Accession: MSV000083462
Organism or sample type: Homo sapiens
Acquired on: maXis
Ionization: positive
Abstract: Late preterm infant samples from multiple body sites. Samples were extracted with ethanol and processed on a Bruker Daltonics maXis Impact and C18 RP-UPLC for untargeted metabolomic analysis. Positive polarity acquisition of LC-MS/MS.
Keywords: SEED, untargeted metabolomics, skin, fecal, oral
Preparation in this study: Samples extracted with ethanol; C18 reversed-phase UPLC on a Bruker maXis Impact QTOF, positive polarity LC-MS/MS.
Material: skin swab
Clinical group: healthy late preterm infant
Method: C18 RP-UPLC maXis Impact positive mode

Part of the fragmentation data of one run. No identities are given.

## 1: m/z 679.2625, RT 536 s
108.087 1
115.076 1
117.095 3
137.108 1
175.137 3
243.105 1
337.111 42
338.112 9
339.120 2
365.141 100
366.146 22
367.146 3
677.416 2
677.463 2

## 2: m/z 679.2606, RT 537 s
87.048 2
108.087 3
115.077 2
117.093 4
157.126 3
166.130 1
175.136 2
337.110 43
338.112 10
339.115 2
365.142 100
366.092 1
366.145 21
367.150 4
677.422 2
677.469 2

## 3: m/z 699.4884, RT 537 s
117.093 2
157.128 1
175.135 1
337.116 1
349.188 1
429.289 1
447.304 1
459.329 1
505.347 1
563.385 1
696.458 1
697.481 2
697.978 1
699.487 100

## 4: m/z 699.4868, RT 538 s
115.080 1
117.093 1
157.108 1
175.134 2
186.128 1
313.196 1
337.111 1
371.254 1
389.261 1
447.293 1
459.333 1
505.341 1
563.385 1
621.426 1
679.459 1
696.466 1
697.466 1
699.486 100

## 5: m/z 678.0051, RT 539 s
59.053 2
87.047 2
99.083 3
108.086 4
115.078 4
117.094 5
137.109 3
157.125 3
175.135 6
251.190 2
291.218 1
337.110 41
338.115 7
365.142 100
366.144 16
367.149 2
675.464 2
676.450 2

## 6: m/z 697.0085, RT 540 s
117.094 42
175.132 40
186.121 50
215.147 39
291.224 37
331.215 34
337.109 35
389.255 81
390.266 33
447.302 87
505.348 82
563.382 61
621.428 58
679.481 35
693.456 100
694.464 67
695.422 41
695.474 57

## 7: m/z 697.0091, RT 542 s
115.078 45
117.094 51
175.135 52
233.180 33
313.203 29
337.113 42
355.306 35
384.331 100
389.247 29
401.357 92
447.305 40
448.310 38
505.342 46
563.388 58
564.390 32
665.605 35
693.468 58
694.476 67

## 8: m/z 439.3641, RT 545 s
121.103 4
123.118 3
135.117 3
137.135 4
145.099 2
149.102 5
177.128 2
189.166 5
191.181 3
205.165 3
231.179 2
233.156 3
233.192 3
287.241 3
301.223 6
421.354 2
422.356 2
439.363 100

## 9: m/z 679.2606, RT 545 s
99.082 2
108.088 3
115.077 4
117.092 4
157.125 2
175.134 2
233.179 2
337.109 50
338.113 9
365.141 100
366.145 21
367.146 3
381.389 10
645.639 12
646.643 3
663.651 2
677.390 2
677.455 8

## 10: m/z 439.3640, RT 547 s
95.088 6
121.101 6
137.136 6
149.100 8
149.129 6
217.161 6
233.160 7
233.198 9
301.218 5
437.315 6
439.363 100

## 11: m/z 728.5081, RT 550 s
117.092 1
157.105 1
175.134 1
186.128 1
331.216 1
389.259 1
447.302 1
505.339 2
563.386 2
621.427 1
724.979 4
725.496 3
725.842 3
725.981 1
726.175 3
726.494 1
726.838 1
728.506 100

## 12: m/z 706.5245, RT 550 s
87.047 12
99.082 9
108.087 22
115.078 11
117.094 19
137.107 9
157.124 10
166.127 5
175.136 24
233.178 11
365.142 100
366.144 16
367.277 4
702.963 9
703.467 9
703.541 6
703.962 4
704.552 4

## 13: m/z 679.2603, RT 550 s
117.094 1
337.110 50
338.114 12
339.116 2
364.362 1
365.035 1
365.141 100
366.146 25
367.151 4
381.389 8
382.392 2
645.634 6
646.641 2
677.451 3

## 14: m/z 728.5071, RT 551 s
117.091 1
186.124 1
331.215 1
389.254 1
447.299 1
505.345 1
563.382 1
621.426 1
679.467 1
724.975 1
725.508 2
725.839 3
726.174 2
726.509 1
728.506 100

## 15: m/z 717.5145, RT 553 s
115.077 45
117.093 76
157.107 34
157.124 28
175.135 67
186.127 30
233.178 46
313.201 23
371.245 26
387.244 22
389.255 95
447.298 100
503.325 23
505.342 87
506.345 25
563.382 62
621.428 59
679.469 46

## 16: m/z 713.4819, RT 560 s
108.086 4
115.078 7
117.094 3
157.105 3
175.136 3
311.187 2
337.110 3
387.241 3
389.257 4
505.339 5
563.382 3
621.429 2
690.478 3
690.987 4
710.427 3
711.443 5
711.557 2
713.482 100

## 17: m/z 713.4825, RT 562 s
87.048 2
99.082 2
108.088 2
115.076 4
117.094 4
175.138 3
337.111 4
389.266 2
409.278 2
505.344 3
563.390 2
621.426 2
679.469 3
690.476 6
690.979 3
711.436 7
711.503 3
713.482 100

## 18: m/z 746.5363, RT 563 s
115.076 32
117.092 76
157.104 27
175.136 67
186.127 26
233.179 42
313.202 30
331.214 28
389.256 86
447.299 100
448.306 26
505.342 97
506.346 25
563.385 79
621.425 63
679.470 57
680.470 22
737.510 40

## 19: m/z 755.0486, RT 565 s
115.077 54
117.094 100
157.108 49
175.135 77
186.125 56
233.177 81
244.171 43
313.205 49
389.259 94
390.254 40
447.299 93
448.304 46
505.346 75
506.341 38
563.382 98
621.431 59
679.472 60
737.507 52

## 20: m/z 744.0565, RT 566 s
115.077 67
117.093 74
157.123 30
175.136 56
331.214 30
387.239 31
389.256 71
445.282 37
447.297 100
448.300 25
503.324 25
505.343 72
561.369 25
563.383 61
621.425 68
679.469 49
737.513 39
742.503 42

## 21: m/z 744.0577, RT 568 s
115.078 50
117.093 40
157.104 16
157.125 18
175.136 27
186.126 16
233.176 21
387.239 21
389.256 39
445.279 26
447.298 46
503.326 22
505.340 42
563.384 40
621.427 35
679.469 24
737.512 22
742.503 100

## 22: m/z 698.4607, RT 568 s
87.048 8
175.128 5
262.254 4
282.279 5
337.108 6
338.110 4
384.331 5
675.448 5
675.953 7
695.484 7
698.460 100

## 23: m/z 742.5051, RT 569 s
115.078 24
117.094 15
157.125 6
175.131 7
311.188 5
313.200 6
387.241 8
389.256 14
445.284 10
447.296 19
503.321 7
505.339 11
561.365 7
563.382 11
621.432 11
679.471 10
737.507 10
742.501 100

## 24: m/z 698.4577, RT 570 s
227.127 5
282.286 6
337.112 7
384.335 10
511.396 6
695.575 6
698.459 100

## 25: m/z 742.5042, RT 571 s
99.084 2
115.076 7
117.092 4
157.125 2
175.135 3
185.116 2
331.214 2
387.239 3
389.260 3
445.284 5
447.299 5
503.317 3
505.338 4
563.388 4
621.424 3
679.467 4
737.516 3
742.501 100

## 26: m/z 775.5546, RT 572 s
99.083 21
117.093 77
157.107 44
175.135 69
186.126 31
233.176 36
331.211 27
389.256 100
447.297 75
505.343 82
563.383 71
564.385 24
621.428 55
622.434 38
679.470 59
680.474 28
737.513 50
738.513 25

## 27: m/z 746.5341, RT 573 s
115.078 7
175.135 5
186.127 4
337.106 5
387.240 6
445.281 6
447.283 5
505.334 5
563.377 6
622.453 5
742.501 13
743.004 100
743.507 64
744.005 16
744.149 4
744.181 6
744.508 12
744.853 19

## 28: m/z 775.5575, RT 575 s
115.077 32
117.093 76
157.106 30
157.124 32
175.135 52
186.126 31
233.178 36
313.203 32
331.213 34
389.257 83
447.297 100
448.303 27
505.340 76
506.344 26
563.382 68
621.425 65
679.468 46
737.511 40

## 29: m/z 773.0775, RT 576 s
115.077 50
117.093 86
157.104 39
157.123 36
175.135 76
186.126 33
233.179 30
313.204 31
331.214 27
389.256 94
445.284 29
447.300 100
503.324 26
505.340 85
563.383 87
621.424 78
679.472 65
737.512 52

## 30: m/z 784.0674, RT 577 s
115.079 39
117.093 79
157.105 64
157.126 50
175.134 76
186.128 42
215.148 45
233.178 43
313.205 69
389.261 100
447.300 93
505.343 81
563.380 90
619.411 34
621.429 64
622.429 31
679.467 49
737.510 86

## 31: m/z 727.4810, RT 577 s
87.047 10
108.087 6
115.078 5
117.089 4
175.137 5
389.251 3
704.479 6
705.000 5
725.502 20
725.839 18
727.481 100

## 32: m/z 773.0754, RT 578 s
115.077 49
117.093 58
157.104 25
175.135 47
186.127 28
313.203 26
331.214 24
387.240 27
389.256 76
445.280 30
447.298 100
503.325 23
505.341 75
563.384 59
621.428 61
679.466 47
737.510 45
771.522 71

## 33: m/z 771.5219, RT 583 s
115.077 12
117.093 7
157.123 3
175.135 8
313.204 5
331.211 3
387.234 3
389.256 10
445.287 4
447.296 11
503.322 4
505.335 5
561.372 3
563.383 6
621.422 7
679.467 5
737.516 3
771.523 100

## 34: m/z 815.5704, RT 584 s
117.092 1
157.108 1
175.135 2
186.126 1
233.177 1
244.171 1
337.101 1
389.254 2
438.301 1
447.299 2
505.342 2
563.383 2
621.432 2
622.428 1
679.468 2
737.514 1
795.550 1
815.568 100

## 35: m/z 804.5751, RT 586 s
115.076 31
117.093 81
157.106 36
157.124 35
175.134 60
186.126 38
233.177 43
389.254 91
447.298 92
505.339 100
506.344 27
563.383 71
564.382 29
621.423 87
679.467 71
680.471 30
737.512 58
795.552 32

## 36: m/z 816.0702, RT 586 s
99.082 1
117.093 1
157.107 1
175.135 1
233.179 1
331.213 1
337.109 1
389.259 1
447.296 2
505.343 2
563.383 2
564.378 1
621.423 1
679.474 1
737.508 1
795.554 1
814.562 11
816.070 100

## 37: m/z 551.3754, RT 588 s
174.072 9
175.071 4
184.076 4
203.095 6
207.017 4
232.116 7
247.053 5
251.058 4
282.276 4
307.097 4
337.112 3
365.146 5
551.375 100

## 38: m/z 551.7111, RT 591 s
174.073 9
203.098 10
204.096 11
207.020 9
209.032 10
282.281 11
307.106 10
337.111 8
551.710 100

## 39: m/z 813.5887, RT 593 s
99.082 46
117.092 47
157.105 71
175.134 34
186.127 72
337.109 93
389.258 93
438.294 68
447.297 100
496.332 48
563.381 71
621.422 84
679.462 39
737.513 49
795.542 37

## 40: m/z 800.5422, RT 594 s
115.078 18
117.093 16
175.132 9
186.126 8
331.208 9
389.248 13
447.294 18
505.337 13
563.381 22
621.424 20
679.467 10
737.507 12
744.851 18
745.180 24
745.516 10
745.852 12
795.555 11
800.541 100

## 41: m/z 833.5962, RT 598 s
115.077 39
117.093 100
157.106 35
157.123 53
175.133 57
186.125 42
233.178 36
313.202 28
389.255 71
447.296 100
505.338 87
506.341 29
561.366 28
563.381 87
621.422 80
679.463 54
737.506 61
795.554 39

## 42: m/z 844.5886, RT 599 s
117.094 2
157.105 1
157.123 1
175.136 2
186.127 1
233.174 1
244.169 1
273.185 1
337.111 1
389.250 1
447.307 2
505.337 1
563.379 2
621.424 2
679.474 2
680.467 1
737.506 2
844.587 100

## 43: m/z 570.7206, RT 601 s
117.093 2
154.059 2
155.080 4
174.074 6
175.073 2
203.090 3
204.093 5
232.118 5
233.114 3
249.067 3
307.108 3
365.152 2
367.141 2
423.189 2
505.345 2
563.389 2
568.497 3
570.721 100

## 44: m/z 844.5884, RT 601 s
117.093 1
157.108 1
175.135 1
186.130 1
337.104 1
389.255 1
447.295 2
505.343 2
563.383 2
621.429 1
679.463 1
680.480 1
735.487 1
737.513 1
738.515 1
795.552 1
842.577 1
844.586 100

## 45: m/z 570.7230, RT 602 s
115.076 2
174.072 4
203.093 4
204.094 2
209.036 4
232.114 5
233.115 3
247.053 2
249.063 4
251.060 3
365.146 2
423.188 2
481.225 2
505.340 3
568.505 3
570.722 100

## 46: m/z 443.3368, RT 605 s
179.072 5
351.815 5
389.172 7
441.319 11
443.339 100

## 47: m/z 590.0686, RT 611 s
117.093 2
155.082 2
174.070 2
175.072 2
203.094 3
204.091 2
205.090 1
232.117 3
247.052 2
249.064 2
261.139 2
365.138 1
389.250 1
447.295 3
467.318 1
505.341 1
563.371 1
590.069 100

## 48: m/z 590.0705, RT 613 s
155.081 1
174.075 2
175.070 2
203.092 2
204.093 2
209.036 1
232.114 3
233.114 1
247.054 1
261.137 1
365.147 1
389.255 2
438.292 1
438.795 1
447.295 1
467.309 1
505.332 2
590.069 100

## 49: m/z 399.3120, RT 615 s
396.425 23
397.295 6
397.350 7
397.424 8
399.312 100

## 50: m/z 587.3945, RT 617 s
117.094 50
155.080 35
174.076 72
175.132 35
203.095 39
209.031 23
232.119 42
249.065 23
389.257 37
438.289 27
447.296 34
558.020 100

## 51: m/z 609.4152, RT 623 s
115.077 1
117.092 1
154.056 1
174.073 2
203.098 2
204.092 1
232.113 3
233.118 1
261.138 1
290.158 1
380.249 2
389.258 2
447.294 2
467.316 1
496.331 1
505.341 2
525.340 1
609.416 100

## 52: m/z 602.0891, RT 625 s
117.093 46
175.136 37
313.204 32
351.226 32
380.250 59
380.751 34
389.255 100
409.269 77
438.292 80
438.793 33
447.297 89
448.301 26
467.311 61
467.813 34
496.337 32
505.337 42
525.357 27
563.380 29

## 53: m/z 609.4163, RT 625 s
117.091 2
155.079 2
174.074 3
175.069 1
203.094 4
232.117 3
249.063 2
261.136 2
365.144 1
389.258 2
409.274 2
438.287 2
447.297 2
467.311 1
505.339 2
539.268 1
563.380 2
609.416 100

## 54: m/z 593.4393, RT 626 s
87.046 42
99.081 44
108.087 100
115.077 48
117.094 87
137.109 47
157.124 62
166.127 20
175.135 56
186.124 22
233.176 46
331.212 22
389.254 66
447.297 59
487.327 22
505.338 65
563.378 42
564.380 18

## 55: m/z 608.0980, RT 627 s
155.080 58
174.073 100
175.072 27
175.132 32
203.093 57
204.090 33
232.116 84
233.112 31
249.065 36
261.136 65
313.202 27
351.221 25
389.252 43
438.298 29
447.297 48
505.337 39
539.276 27
563.384 44

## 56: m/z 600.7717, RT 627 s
117.092 52
175.133 34
186.126 32
351.230 32
371.243 43
380.250 60
380.750 50
389.254 65
409.269 68
409.771 36
438.290 100
438.795 41
447.296 74
467.314 52
496.333 54
505.338 56
525.350 33
563.383 34

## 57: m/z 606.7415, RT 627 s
117.093 57
155.081 97
174.075 87
203.091 50
204.096 47
232.117 100
233.118 42
247.047 41
249.057 37
261.137 73
389.255 70
409.275 44
438.288 90
447.293 79
448.302 42
481.236 53
505.338 65
563.384 40

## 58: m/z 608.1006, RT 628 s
117.091 71
155.082 78
174.071 100
175.134 47
183.080 30
203.095 87
232.116 68
233.177 51
249.058 33
261.138 44
262.132 32
290.155 35
389.252 35
409.271 35
409.777 33
447.295 47
505.337 41
563.381 36

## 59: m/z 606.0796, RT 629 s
117.093 79
174.073 78
175.134 66
186.130 50
203.094 64
232.116 90
261.137 45
313.202 59
371.243 57
389.252 89
409.268 100
409.773 58
438.292 57
438.791 79
447.295 100
448.305 50
467.315 71
506.340 51

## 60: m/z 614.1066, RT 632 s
81.033 30
87.048 43
108.087 76
115.075 29
117.090 100
137.108 28
157.124 35
174.073 34
175.136 61
255.158 28
261.135 33
389.265 32
447.291 52
505.336 32
563.386 72
564.377 33
610.429 46
610.758 64

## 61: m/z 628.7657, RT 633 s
117.091 4
155.082 4
175.133 3
262.135 2
291.150 2
313.199 3
389.258 3
438.287 2
445.274 2
447.297 4
505.337 5
513.264 2
563.385 4
621.422 3
628.761 100

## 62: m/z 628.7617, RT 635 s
99.080 2
117.092 4
157.105 2
174.075 3
203.097 2
249.065 2
380.246 2
380.751 2
389.255 2
409.269 4
409.768 2
438.286 2
438.798 2
447.296 4
505.345 3
563.376 3
621.417 2
628.763 100

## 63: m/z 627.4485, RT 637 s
117.091 18
155.082 19
174.074 24
203.094 34
204.094 14
232.112 22
261.134 16
380.246 12
389.254 17
409.272 21
438.285 17
438.789 15
447.297 19
467.312 18
505.341 23
621.418 23
624.036 100
625.039 22

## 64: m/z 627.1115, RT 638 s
117.093 13
174.072 16
175.070 9
203.094 13
232.112 18
233.174 10
380.250 13
389.253 17
438.290 11
447.295 15
467.315 10
467.815 9
505.333 17
563.377 19
621.422 12
623.033 11
624.038 100
625.041 18

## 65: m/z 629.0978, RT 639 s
117.092 1
174.074 2
175.071 1
203.093 2
204.091 1
307.106 1
313.203 2
380.247 2
389.258 3
409.270 2
438.291 2
447.296 4
467.311 2
496.333 1
505.341 3
563.378 3
621.421 3
629.097 100

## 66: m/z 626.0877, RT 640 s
174.074 2
203.094 2
232.114 3
380.247 3
389.252 2
447.294 4
456.997 2
467.311 2
477.993 3
478.996 3
505.339 3
540.008 5
541.011 11
559.020 3
622.031 11
623.036 100
623.373 3
624.037 19

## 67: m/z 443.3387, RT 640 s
315.107 5
399.234 5
441.328 6
443.339 100

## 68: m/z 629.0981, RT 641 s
59.054 1
117.093 2
174.074 1
175.070 1
203.093 1
233.115 2
249.064 1
313.207 2
380.250 2
389.250 2
409.271 2
438.289 3
438.793 1
447.297 4
505.341 3
563.384 2
621.429 3
629.099 100

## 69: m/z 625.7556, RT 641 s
351.961 3
389.254 3
393.975 3
413.975 4
415.978 3
447.294 4
455.992 3
475.997 5
477.996 7
505.337 4
540.010 15
541.012 9
558.021 6
559.019 4
621.425 3
622.033 94
623.035 100
624.037 19

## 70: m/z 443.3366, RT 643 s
179.068 5
399.244 4
441.323 5
443.337 100

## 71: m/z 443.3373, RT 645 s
441.318 6
443.338 100

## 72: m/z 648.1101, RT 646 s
115.077 3
157.102 4
174.071 3
175.132 3
186.129 2
203.094 4
232.113 4
261.137 3
313.199 3
337.104 40
338.111 7
429.290 3
438.291 3
525.847 2
563.368 3
621.434 3
648.108 100

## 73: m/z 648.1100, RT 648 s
155.078 3
290.160 2
313.197 2
337.107 25
338.112 2
380.246 3
389.257 2
409.274 2
438.294 5
438.792 2
447.293 3
467.316 3
496.329 2
503.328 2
505.335 3
619.402 2
621.426 4
648.111 100

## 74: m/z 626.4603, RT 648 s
115.077 2
117.091 5
157.123 2
175.135 4
394.973 2
416.979 2
477.000 3
477.991 2
478.994 4
540.018 3
541.012 9
542.019 2
559.026 4
622.027 3
623.037 100
623.379 7
624.037 26
624.388 3
